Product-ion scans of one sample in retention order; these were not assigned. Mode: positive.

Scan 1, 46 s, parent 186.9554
| Mass | Abund |
| ----- | ----- |
| 105.9373 | 372 |
| 126.0958 | 455 |
| 128.9493 | 407 |
| 144.0809 | 255 |
| 146.0596 | 821 |
| 146.1886 | 269 |
| 146.9605 | 462 |
| 163.9438 | 559 |
| 163.9586 | 441 |
| 170.0621 | 586 |
| 173.1276 | 379 |
| 181.9487 | 1000 |
| 181.9736 | 303 |
| 186.9523 | 317 |

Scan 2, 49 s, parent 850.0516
| Mass | Abund |
| ----- | ----- |
| 215.9676 | 77 |
| 227.9272 | 64 |
| 232.0047 | 59 |
| 236.9714 | 65 |
| 258.0680 | 46 |
| 381.9271 | 49 |
| 541.9637 | 55 |
| 563.9622 | 88 |
| 583.9620 | 59 |
| 655.9781 | 79 |
| 675.9875 | 132 |
| 808.0046 | 1000 |
| 809.0135 | 339 |
| 850.0414 | 565 |

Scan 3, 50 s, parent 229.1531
| Mass | Abund |
| ----- | ----- |
| 92.0568 | 131 |
| 102.0631 | 173 |
| 116.0724 | 173 |
| 118.0908 | 261 |
| 141.0508 | 156 |
| 183.1118 | 367 |
| 227.0122 | 123 |
| 229.1565 | 1000 |

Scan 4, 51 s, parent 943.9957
| Mass | Abund |
| ----- | ----- |
| 288.1280 | 57 |
| 325.2135 | 58 |
| 417.0512 | 36 |
| 461.0737 | 30 |
| 641.0777 | 44 |
| 666.2419 | 32 |
| 677.9675 | 44 |
| 704.5099 | 27 |
| 705.1173 | 38 |
| 711.9098 | 26 |
| 799.0888 | 43 |
| 901.9976 | 107 |
| 941.0038 | 46 |
| 943.9857 | 1000 |

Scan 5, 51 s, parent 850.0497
| Mass | Abund |
| ----- | ----- |
| 247.9446 | 58 |
| 299.9251 | 84 |
| 411.9636 | 81 |
| 452.9296 | 63 |
| 471.9586 | 60 |
| 523.9554 | 70 |
| 543.9484 | 95 |
| 563.9514 | 86 |
| 675.9833 | 179 |
| 693.9917 | 61 |
| 807.9976 | 1000 |
| 808.9988 | 156 |
| 809.9955 | 56 |
| 850.0422 | 483 |

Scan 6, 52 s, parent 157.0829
| Mass | Abund |
| ----- | ----- |
| 128.0722 | 118 |
| 157.0830 | 1000 |

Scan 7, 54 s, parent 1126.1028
| Mass | Abund |
| ----- | ----- |
| 132.0792 | 24 |
| 146.0544 | 22 |
| 188.0708 | 332 |
| 189.0771 | 42 |
| 201.1237 | 33 |
| 203.1375 | 32 |
| 205.0968 | 1000 |
| 206.0998 | 79 |
| 239.1224 | 23 |
| 245.9399 | 21 |
| 677.9441 | 20 |
| 922.0147 | 197 |
| 923.0148 | 64 |

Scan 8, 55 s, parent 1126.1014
| Mass | Abund |
| ----- | ----- |
| 171.0703 | 43 |
| 188.0698 | 414 |
| 189.0754 | 132 |
| 203.1348 | 52 |
| 204.1030 | 33 |
| 205.0957 | 1000 |
| 206.0989 | 128 |
| 565.9786 | 39 |
| 657.9538 | 33 |
| 678.9814 | 35 |
| 789.9794 | 33 |
| 922.0048 | 332 |
| 922.9812 | 79 |
| 923.0510 | 53 |

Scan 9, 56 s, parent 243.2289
| Mass | Abund |
| ----- | ----- |
| 103.0769 | 122 |
| 123.1163 | 161 |
| 138.9674 | 109 |
| 149.0887 | 112 |
| 173.1472 | 128 |
| 183.0592 | 170 |
| 185.0363 | 195 |
| 195.9639 | 149 |
| 201.1819 | 246 |
| 201.2078 | 155 |
| 202.1950 | 152 |
| 207.1348 | 112 |
| 219.1924 | 149 |
| 243.2283 | 1000 |

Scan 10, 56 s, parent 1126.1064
| Mass | Abund |
| ----- | ----- |
| 117.0559 | 24 |
| 159.0919 | 28 |
| 188.0692 | 322 |
| 189.0727 | 79 |
| 196.0572 | 26 |
| 203.1318 | 51 |
| 205.0960 | 1000 |
| 206.1003 | 78 |
| 207.1052 | 24 |
| 630.0322 | 25 |
| 677.9866 | 25 |
| 789.9999 | 28 |
| 922.0055 | 257 |
| 922.9965 | 60 |

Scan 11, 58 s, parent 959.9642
| Mass | Abund |
| ----- | ----- |
| 252.1250 | 77 |
| 298.9572 | 130 |
| 307.0511 | 122 |
| 341.9224 | 85 |
| 520.8579 | 114 |
| 637.9583 | 80 |
| 654.9753 | 109 |
| 701.9888 | 88 |
| 721.9185 | 170 |
| 746.0792 | 96 |
| 894.8454 | 117 |
| 902.0160 | 82 |
| 957.9702 | 301 |
| 959.9699 | 1000 |

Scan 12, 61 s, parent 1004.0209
| Mass | Abund |
| ----- | ----- |
| 157.0858 | 106 |
| 181.0849 | 92 |
| 367.2343 | 51 |
| 393.8908 | 49 |
| 444.7466 | 73 |
| 465.2046 | 48 |
| 500.0658 | 54 |
| 527.4053 | 62 |
| 549.1080 | 105 |
| 576.5400 | 61 |
| 600.7370 | 64 |
| 801.7538 | 72 |
| 943.9957 | 1000 |
| 944.9808 | 72 |

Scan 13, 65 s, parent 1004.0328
| Mass | Abund |
| ----- | ----- |
| 80.9514 | 105 |
| 332.2226 | 149 |
| 339.0002 | 124 |
| 417.1141 | 82 |
| 420.1814 | 105 |
| 423.9547 | 102 |
| 452.9176 | 81 |
| 762.7917 | 75 |
| 764.1923 | 91 |
| 860.3580 | 86 |
| 943.9927 | 1000 |
| 944.0650 | 112 |
| 945.0037 | 252 |
| 947.0135 | 81 |

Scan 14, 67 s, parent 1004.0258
| Mass | Abund |
| ----- | ----- |
| 83.0565 | 117 |
| 241.0292 | 70 |
| 249.0568 | 109 |
| 303.1344 | 135 |
| 337.0999 | 139 |
| 507.3582 | 141 |
| 583.3299 | 123 |
| 617.0318 | 70 |
| 743.3431 | 94 |
| 829.9608 | 131 |
| 919.0787 | 117 |
| 922.0149 | 74 |
| 943.9879 | 1000 |
| 944.9922 | 353 |

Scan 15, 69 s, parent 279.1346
| Mass | Abund |
| ----- | ----- |
| 116.0681 | 625 |
| 116.8567 | 130 |
| 136.0758 | 338 |
| 163.1150 | 343 |
| 166.0870 | 491 |
| 198.1867 | 227 |
| 225.1811 | 301 |
| 233.1356 | 241 |
| 271.0184 | 273 |
| 277.2208 | 190 |
| 279.1385 | 1000 |

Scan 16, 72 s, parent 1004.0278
| Mass | Abund |
| ----- | ----- |
| 227.0845 | 80 |
| 239.0718 | 68 |
| 261.0829 | 86 |
| 295.0258 | 115 |
| 303.1882 | 92 |
| 329.2060 | 83 |
| 510.9093 | 105 |
| 519.2984 | 75 |
| 576.8627 | 66 |
| 671.4132 | 83 |
| 899.3778 | 85 |
| 943.9856 | 1000 |
| 944.0583 | 142 |
| 945.0091 | 159 |

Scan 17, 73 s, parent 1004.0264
| Mass | Abund |
| ----- | ----- |
| 348.0018 | 52 |
| 454.0717 | 101 |
| 535.9469 | 45 |
| 647.8771 | 63 |
| 657.0063 | 45 |
| 721.4423 | 63 |
| 747.5782 | 105 |
| 748.2277 | 58 |
| 766.7817 | 86 |
| 912.7675 | 38 |
| 943.7446 | 61 |
| 943.9899 | 1000 |
| 944.9242 | 37 |
| 944.9999 | 435 |

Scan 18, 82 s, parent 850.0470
| Mass | Abund |
| ----- | ----- |
| 146.0202 | 95 |
| 175.9920 | 140 |
| 227.0779 | 132 |
| 232.9133 | 76 |
| 237.9672 | 87 |
| 243.9412 | 80 |
| 319.9275 | 108 |
| 339.9375 | 108 |
| 359.9500 | 94 |
| 543.9532 | 84 |
| 675.9810 | 184 |
| 807.9966 | 1000 |
| 808.9874 | 189 |
| 850.0426 | 526 |

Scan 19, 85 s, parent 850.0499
| Mass | Abund |
| ----- | ----- |
| 175.9884 | 49 |
| 235.1632 | 48 |
| 245.9434 | 128 |
| 254.9725 | 45 |
| 299.9232 | 97 |
| 317.9337 | 48 |
| 411.9416 | 71 |
| 543.9645 | 48 |
| 563.9722 | 85 |
| 675.9824 | 102 |
| 694.0071 | 55 |
| 808.0056 | 1000 |
| 808.9995 | 167 |
| 850.0409 | 347 |

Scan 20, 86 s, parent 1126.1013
| Mass | Abund |
| ----- | ----- |
| 159.0924 | 28 |
| 188.0708 | 448 |
| 189.0722 | 29 |
| 205.0972 | 1000 |
| 206.1021 | 166 |
| 677.9719 | 22 |
| 922.0150 | 298 |
| 923.0148 | 44 |
| 924.0063 | 28 |

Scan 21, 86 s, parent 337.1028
| Mass | Abund |
| ----- | ----- |
| 129.1038 | 76 |
| 163.0029 | 79 |
| 252.9692 | 128 |
| 276.0423 | 58 |
| 278.2446 | 78 |
| 296.1202 | 72 |
| 313.2077 | 84 |
| 316.1259 | 76 |
| 331.2135 | 82 |
| 333.2061 | 79 |
| 335.1203 | 86 |
| 335.1680 | 106 |
| 335.2730 | 89 |
| 337.0984 | 1000 |

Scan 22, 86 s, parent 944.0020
| Mass | Abund |
| ----- | ----- |
| 249.0828 | 73 |
| 267.0711 | 76 |
| 285.1333 | 66 |
| 381.0975 | 65 |
| 449.0866 | 60 |
| 449.9818 | 78 |
| 457.1651 | 75 |
| 464.2070 | 73 |
| 546.8818 | 59 |
| 550.3525 | 76 |
| 589.0471 | 88 |
| 846.9745 | 82 |
| 904.0815 | 57 |
| 943.9943 | 1000 |

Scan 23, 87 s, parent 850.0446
| Mass | Abund |
| ----- | ----- |
| 236.9637 | 63 |
| 248.9148 | 139 |
| 258.9712 | 59 |
| 299.9359 | 118 |
| 339.9305 | 71 |
| 383.0923 | 62 |
| 543.9528 | 67 |
| 563.9666 | 96 |
| 583.9732 | 56 |
| 675.9645 | 122 |
| 807.9828 | 1000 |
| 808.9905 | 216 |
| 809.9850 | 109 |
| 850.0391 | 391 |

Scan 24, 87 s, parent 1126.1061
| Mass | Abund |
| ----- | ----- |
| 147.0659 | 49 |
| 188.0703 | 368 |
| 200.0938 | 40 |
| 201.1217 | 35 |
| 205.0944 | 1000 |
| 206.0972 | 48 |
| 209.0786 | 35 |
| 411.9311 | 40 |
| 677.9671 | 50 |
| 715.1313 | 30 |
| 789.9857 | 47 |
| 922.0099 | 349 |
| 923.0076 | 92 |
| 943.9867 | 62 |

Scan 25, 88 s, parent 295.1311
| Mass | Abund |
| ----- | ----- |
| 115.0547 | 262 |
| 120.0769 | 269 |
| 166.0832 | 1000 |
| 205.0985 | 182 |
| 241.1137 | 210 |
| 255.0915 | 255 |
| 255.2392 | 199 |
| 277.1160 | 101 |
| 278.1012 | 129 |
| 289.1639 | 175 |
| 293.1999 | 409 |

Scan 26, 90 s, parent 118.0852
| Mass | Abund |
| ----- | ----- |
| 118.0858 | 1000 |
| 118.1224 | 189 |
| 118.3783 | 40 |

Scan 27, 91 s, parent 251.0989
| Mass | Abund |
| ----- | ----- |
| 121.0676 | 146 |
| 143.1036 | 84 |
| 193.0295 | 58 |
| 245.1014 | 71 |
| 251.0969 | 1000 |

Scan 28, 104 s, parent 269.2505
| Mass | Abund |
| ----- | ----- |
| 119.0794 | 378 |
| 125.0924 | 203 |
| 125.1292 | 75 |
| 129.0919 | 203 |
| 157.0957 | 133 |
| 201.0748 | 398 |
| 207.1575 | 50 |
| 211.0952 | 108 |
| 211.2063 | 515 |
| 229.2151 | 1000 |
| 247.2227 | 71 |
| 249.0359 | 54 |
| 251.2370 | 212 |
| 252.1835 | 224 |

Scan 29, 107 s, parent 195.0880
| Mass | Abund |
| ----- | ----- |
| 85.1025 | 218 |
| 171.9575 | 19 |
| 177.0953 | 93 |
| 177.1644 | 27 |
| 190.0511 | 98 |
| 195.0874 | 1000 |

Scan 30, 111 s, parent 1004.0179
| Mass | Abund |
| ----- | ----- |
| 84.9097 | 79 |
| 183.1003 | 149 |
| 369.0998 | 87 |
| 492.0226 | 136 |
| 507.1525 | 107 |
| 560.1090 | 72 |
| 622.1575 | 97 |
| 674.9531 | 122 |
| 761.5903 | 134 |
| 922.0185 | 77 |
| 923.0013 | 94 |
| 943.9874 | 1000 |
| 944.9984 | 87 |
| 946.0147 | 102 |

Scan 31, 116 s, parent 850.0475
| Mass | Abund |
| ----- | ----- |
| 236.9549 | 72 |
| 248.9120 | 46 |
| 249.8961 | 54 |
| 299.9172 | 51 |
| 327.0353 | 50 |
| 451.9581 | 91 |
| 543.9661 | 49 |
| 563.9861 | 50 |
| 583.9688 | 50 |
| 677.9680 | 53 |
| 808.0043 | 1000 |
| 808.9960 | 108 |
| 810.0073 | 47 |
| 850.0521 | 343 |

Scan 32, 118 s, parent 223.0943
| Mass | Abund |
| ----- | ----- |
| 141.9492 | 102 |
| 150.0307 | 143 |
| 163.0759 | 193 |
| 206.1145 | 176 |
| 219.9297 | 50 |
| 223.0915 | 1000 |

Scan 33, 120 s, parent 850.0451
| Mass | Abund |
| ----- | ----- |
| 248.9142 | 77 |
| 299.9278 | 59 |
| 308.9463 | 68 |
| 440.0054 | 62 |
| 543.9653 | 76 |
| 552.0198 | 56 |
| 564.9819 | 67 |
| 635.9747 | 67 |
| 675.9861 | 162 |
| 695.9799 | 93 |
| 808.0010 | 1000 |
| 808.2001 | 66 |
| 808.9979 | 256 |
| 850.0473 | 441 |

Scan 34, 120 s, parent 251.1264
| Mass | Abund |
| ----- | ----- |
| 95.0860 | 129 |
| 163.0218 | 53 |
| 191.1334 | 182 |
| 224.0586 | 254 |
| 238.9761 | 193 |
| 251.1302 | 1000 |

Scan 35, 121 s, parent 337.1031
| Mass | Abund |
| ----- | ----- |
| 83.0839 | 800 |
| 107.0675 | 562 |
| 147.0255 | 675 |
| 173.0884 | 950 |
| 193.0630 | 488 |
| 197.0248 | 475 |
| 203.0532 | 1000 |
| 247.0995 | 650 |
| 273.0053 | 612 |
| 311.1829 | 488 |
| 317.2460 | 875 |
| 335.1019 | 400 |
| 335.2066 | 537 |

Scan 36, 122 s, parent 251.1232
| Mass | Abund |
| ----- | ----- |
| 186.1247 | 119 |
| 191.0749 | 72 |
| 217.1905 | 78 |
| 246.1123 | 163 |
| 251.1221 | 1000 |

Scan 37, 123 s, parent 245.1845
| Mass | Abund |
| ----- | ----- |
| 86.0962 | 180 |
| 135.1135 | 83 |
| 173.0766 | 115 |
| 200.1189 | 59 |
| 209.1202 | 133 |
| 211.1287 | 72 |
| 221.9385 | 77 |
| 230.9917 | 85 |
| 245.1827 | 1000 |

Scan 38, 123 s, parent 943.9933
| Mass | Abund |
| ----- | ----- |
| 283.1479 | 65 |
| 310.9363 | 67 |
| 315.1312 | 69 |
| 372.8952 | 69 |
| 421.0209 | 80 |
| 421.1383 | 99 |
| 423.2042 | 106 |
| 480.5040 | 141 |
| 481.9843 | 79 |
| 591.9725 | 67 |
| 594.1503 | 106 |
| 623.1184 | 139 |
| 798.1254 | 74 |
| 943.9892 | 1000 |

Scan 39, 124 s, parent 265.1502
| Mass | Abund |
| ----- | ----- |
| 130.0457 | 230 |
| 166.0886 | 332 |
| 175.1088 | 234 |
| 176.1046 | 51 |
| 183.1054 | 115 |
| 203.1098 | 125 |
| 215.0809 | 122 |
| 226.0930 | 119 |
| 232.1231 | 132 |
| 241.0662 | 115 |
| 247.1399 | 41 |
| 249.1259 | 241 |
| 263.1322 | 193 |
| 265.1463 | 1000 |

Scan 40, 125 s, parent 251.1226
| Mass | Abund |
| ----- | ----- |
| 206.1195 | 873 |
| 209.0860 | 200 |
| 229.0457 | 400 |
| 233.1447 | 1000 |

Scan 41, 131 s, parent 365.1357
| Mass | Abund |
| ----- | ----- |
| 103.0496 | 914 |
| 110.0612 | 671 |
| 116.0736 | 1000 |
| 180.9788 | 683 |
| 301.0991 | 646 |
| 305.1642 | 549 |
| 311.1424 | 512 |
| 319.1564 | 475 |
| 327.1546 | 329 |
| 329.1979 | 512 |
| 341.1701 | 451 |
| 357.2180 | 683 |
| 361.2061 | 500 |
| 363.3310 | 939 |

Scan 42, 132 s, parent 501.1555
| Mass | Abund |
| ----- | ----- |
| 221.0233 | 101 |
| 238.0998 | 115 |
| 243.8956 | 70 |
| 281.1380 | 60 |
| 283.0484 | 193 |
| 309.0591 | 128 |
| 329.1098 | 119 |
| 461.2712 | 72 |
| 481.2487 | 97 |
| 499.1910 | 109 |
| 501.1618 | 1000 |

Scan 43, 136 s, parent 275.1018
| Mass | Abund |
| ----- | ----- |
| 110.0697 | 123 |
| 130.0611 | 94 |
| 159.0898 | 306 |
| 160.0995 | 79 |
| 166.0665 | 98 |
| 184.0749 | 376 |
| 187.0671 | 88 |
| 202.0854 | 1000 |
| 203.0832 | 120 |
| 231.1103 | 82 |
| 240.1512 | 88 |
| 257.2411 | 88 |
| 258.0647 | 232 |
| 275.1025 | 808 |

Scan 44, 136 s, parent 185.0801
| Mass | Abund |
| ----- | ----- |
| 75.9125 | 45 |
| 86.0930 | 81 |
| 153.0519 | 195 |
| 154.0554 | 92 |
| 155.0381 | 73 |
| 185.0828 | 1000 |

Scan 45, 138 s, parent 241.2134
| Mass | Abund |
| ----- | ----- |
| 129.0908 | 393 |
| 132.0942 | 744 |
| 139.1093 | 316 |
| 143.1084 | 458 |
| 157.1187 | 946 |
| 163.1506 | 309 |
| 197.1283 | 1000 |
| 205.1936 | 369 |
| 207.1323 | 244 |
| 223.1991 | 196 |
| 224.2087 | 316 |
| 225.1302 | 351 |

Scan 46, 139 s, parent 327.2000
| Mass | Abund |
| ----- | ----- |
| 109.0991 | 257 |
| 151.1448 | 324 |
| 175.1203 | 221 |
| 183.1110 | 306 |
| 185.1628 | 216 |
| 197.1215 | 365 |
| 211.1389 | 266 |
| 223.0936 | 257 |
| 229.1623 | 243 |
| 243.0875 | 288 |
| 267.2706 | 212 |
| 309.1621 | 225 |
| 325.1643 | 441 |
| 327.1977 | 1000 |

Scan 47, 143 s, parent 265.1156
| Mass | Abund |
| ----- | ----- |
| 95.0860 | 243 |
| 116.0660 | 689 |
| 123.0797 | 689 |
| 170.0448 | 635 |
| 171.0723 | 473 |
| 185.1231 | 608 |
| 204.0831 | 838 |
| 231.2141 | 757 |
| 241.1064 | 1000 |
| 246.1228 | 392 |
| 249.1011 | 608 |
| 249.1119 | 757 |
| 249.1536 | 594 |

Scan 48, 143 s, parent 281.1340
| Mass | Abund |
| ----- | ----- |
| 136.1225 | 110 |
| 140.1090 | 112 |
| 151.0799 | 135 |
| 167.1464 | 142 |
| 205.0473 | 142 |
| 221.1222 | 244 |
| 223.1004 | 130 |
| 231.1027 | 135 |
| 260.1711 | 130 |
| 265.2562 | 180 |
| 279.0925 | 162 |
| 279.1280 | 142 |
| 279.1684 | 204 |
| 281.1334 | 1000 |

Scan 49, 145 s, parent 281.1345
| Mass | Abund |
| ----- | ----- |
| 95.0438 | 103 |
| 95.0862 | 128 |
| 120.0779 | 120 |
| 168.0774 | 162 |
| 183.1378 | 108 |
| 199.1675 | 140 |
| 222.0935 | 130 |
| 223.0845 | 111 |
| 264.2387 | 120 |
| 265.2492 | 113 |
| 275.0096 | 162 |
| 279.1680 | 123 |
| 279.2124 | 111 |
| 281.1336 | 1000 |

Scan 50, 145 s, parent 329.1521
| Mass | Abund |
| ----- | ----- |
| 97.0298 | 495 |
| 136.0717 | 258 |
| 151.0779 | 284 |
| 169.1340 | 948 |
| 173.0592 | 279 |
| 174.9964 | 379 |
| 184.1189 | 363 |
| 197.1297 | 1000 |
| 233.1195 | 274 |
| 249.0934 | 268 |
| 273.0969 | 274 |
| 284.0285 | 295 |
| 310.1721 | 363 |
| 327.1041 | 384 |

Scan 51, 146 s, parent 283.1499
| Mass | Abund |
| ----- | ----- |
| 89.0567 | 132 |
| 101.0557 | 92 |
| 107.0842 | 208 |
| 151.1465 | 144 |
| 163.1478 | 143 |
| 214.1883 | 79 |
| 235.1915 | 93 |
| 243.2275 | 92 |
| 255.2510 | 127 |
| 261.2329 | 109 |
| 265.2503 | 95 |
| 267.1656 | 83 |
| 281.1351 | 141 |
| 283.1491 | 1000 |

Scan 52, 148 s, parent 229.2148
| Mass | Abund |
| ----- | ----- |
| 95.0839 | 256 |
| 142.9754 | 206 |
| 154.0537 | 273 |
| 186.1118 | 319 |
| 229.2133 | 1000 |

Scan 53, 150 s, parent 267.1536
| Mass | Abund |
| ----- | ----- |
| 95.0855 | 137 |
| 96.0488 | 117 |
| 152.0646 | 133 |
| 159.0764 | 155 |
| 173.0986 | 140 |
| 189.0901 | 122 |
| 199.0994 | 188 |
| 207.0639 | 235 |
| 209.1789 | 126 |
| 219.1254 | 137 |
| 220.9868 | 126 |
| 237.1082 | 193 |
| 249.1101 | 1000 |
| 251.1629 | 142 |

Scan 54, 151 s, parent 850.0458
| Mass | Abund |
| ----- | ----- |
| 210.0788 | 70 |
| 243.9429 | 89 |
| 284.0575 | 66 |
| 297.0598 | 69 |
| 359.9412 | 108 |
| 412.0962 | 82 |
| 451.9434 | 74 |
| 563.9766 | 77 |
| 675.9774 | 100 |
| 675.9915 | 153 |
| 676.9713 | 91 |
| 807.9989 | 1000 |
| 809.0011 | 234 |
| 850.0452 | 422 |

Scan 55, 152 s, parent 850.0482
| Mass | Abund |
| ----- | ----- |
| 249.9297 | 73 |
| 299.9298 | 91 |
| 340.0974 | 67 |
| 462.0018 | 77 |
| 543.9980 | 94 |
| 563.9641 | 95 |
| 584.9628 | 68 |
| 655.9823 | 89 |
| 675.9918 | 192 |
| 775.5656 | 78 |
| 808.0000 | 1000 |
| 809.0002 | 196 |
| 810.0106 | 73 |
| 850.0493 | 471 |

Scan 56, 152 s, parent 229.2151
| Mass | Abund |
| ----- | ----- |
| 84.0790 | 111 |
| 112.0910 | 262 |
| 117.0710 | 122 |
| 129.0909 | 153 |
| 139.1103 | 153 |
| 169.1211 | 175 |
| 173.1643 | 111 |
| 184.1699 | 127 |
| 193.0837 | 153 |
| 199.0693 | 193 |
| 206.9359 | 119 |
| 211.1332 | 148 |
| 211.2077 | 135 |
| 229.2167 | 1000 |

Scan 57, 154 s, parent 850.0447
| Mass | Abund |
| ----- | ----- |
| 127.0386 | 54 |
| 243.9992 | 45 |
| 462.0191 | 51 |
| 471.9694 | 79 |
| 543.9630 | 63 |
| 563.9666 | 53 |
| 605.2236 | 47 |
| 675.9753 | 132 |
| 693.9898 | 71 |
| 790.1203 | 45 |
| 807.9961 | 1000 |
| 808.9749 | 106 |
| 810.0094 | 54 |
| 850.0338 | 180 |

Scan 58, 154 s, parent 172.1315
| Mass | Abund |
| ----- | ----- |
| 82.0670 | 192 |
| 131.9232 | 186 |
| 131.9722 | 228 |
| 135.1138 | 54 |
| 148.9705 | 156 |
| 155.0989 | 51 |
| 158.1141 | 168 |
| 162.0123 | 177 |
| 167.9505 | 180 |
| 172.1311 | 1000 |

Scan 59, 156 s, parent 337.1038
| Mass | Abund |
| ----- | ----- |
| 123.0476 | 99 |
| 139.0680 | 106 |
| 153.0915 | 124 |
| 174.1247 | 87 |
| 174.9814 | 81 |
| 176.1084 | 83 |
| 243.1625 | 83 |
| 261.0989 | 117 |
| 301.1300 | 122 |
| 317.1315 | 113 |
| 319.0555 | 108 |
| 335.1567 | 90 |
| 335.2003 | 97 |
| 337.1047 | 1000 |

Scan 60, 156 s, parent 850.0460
| Mass | Abund |
| ----- | ----- |
| 194.0027 | 86 |
| 227.9189 | 76 |
| 245.9287 | 90 |
| 248.9218 | 91 |
| 299.9305 | 109 |
| 319.9382 | 76 |
| 431.9438 | 155 |
| 543.9463 | 71 |
| 655.9774 | 155 |
| 675.9907 | 203 |
| 695.9962 | 156 |
| 808.0094 | 1000 |
| 808.9932 | 301 |
| 809.0323 | 155 |

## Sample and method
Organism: Homo sapiens
MS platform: maXis
Preparation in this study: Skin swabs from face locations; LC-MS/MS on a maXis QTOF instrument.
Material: facial skin swab
Time: day 14, 84 hours after use
Treatment: Colgate facial cleanser
Study: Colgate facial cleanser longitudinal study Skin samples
